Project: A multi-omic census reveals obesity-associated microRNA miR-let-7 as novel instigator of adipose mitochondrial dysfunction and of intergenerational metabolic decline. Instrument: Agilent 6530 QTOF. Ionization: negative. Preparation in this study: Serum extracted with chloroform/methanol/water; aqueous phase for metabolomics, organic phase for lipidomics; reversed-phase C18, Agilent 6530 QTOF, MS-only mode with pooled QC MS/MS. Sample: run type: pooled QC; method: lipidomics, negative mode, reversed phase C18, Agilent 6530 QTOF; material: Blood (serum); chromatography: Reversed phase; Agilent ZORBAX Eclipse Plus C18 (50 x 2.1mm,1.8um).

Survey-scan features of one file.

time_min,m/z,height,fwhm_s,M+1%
3.12,293.246,1.3e3,5,-
3.13,551.035,2.4e3,7,-
3.13,759.498,1.5e3,5,51
3.13,151.001,1.5e3,7,-
3.13,456.998,1.2e3,16,-
3.13,539.003,1.1e3,6,-
3.13,633.038,1.1e3,6,-
3.13,423.152,1.4e3,6,-
3.13,620.449,1.3e3,4,-
3.13,475.215,1.3e3,15,-
3.13,763.537,1.2e3,4,-
3.13,221.006,1.1e3,9,-
3.13,134.051,1.1e3,9,-
3.14,397.230,1.6e3,44,-
3.14,388.032,1.3e3,19,-
3.14,709.022,1.2e3,7,-
3.15,1034.336,1.3e3,3,-
3.16,493.263,1.5e3,4,-
3.16,576.432,1.3e3,6,-
3.17,493.258,2.1e3,6,-
3.17,576.427,1.4e3,7,-
3.17,849.253,1.4e3,10,-
3.18,306.031,2.1e3,60,-
3.18,633.485,1.8e3,3,61
3.18,686.252,1.7e3,8,-
3.18,715.484,1.4e3,5,-
3.18,723.473,1.3e3,7,-
3.18,327.240,1.3e3,6,-
3.18,776.543,1.5e3,6,-
3.19,780.544,2.7e3,6,59
3.19,559.471,2.3e3,7,-
3.19,546.422,1.9e3,7,50
3.19,503.218,1.6e3,7,-
3.19,775.499,1.2e3,8,-
3.19,642.472,1.2e3,6,-
3.19,585.223,1.1e3,6,-
3.20,431.242,2.8e3,5,-
3.20,495.370,2.7e3,6,46
3.20,589.440,1.6e3,2,-
3.20,1071.486,1.3e3,6,-
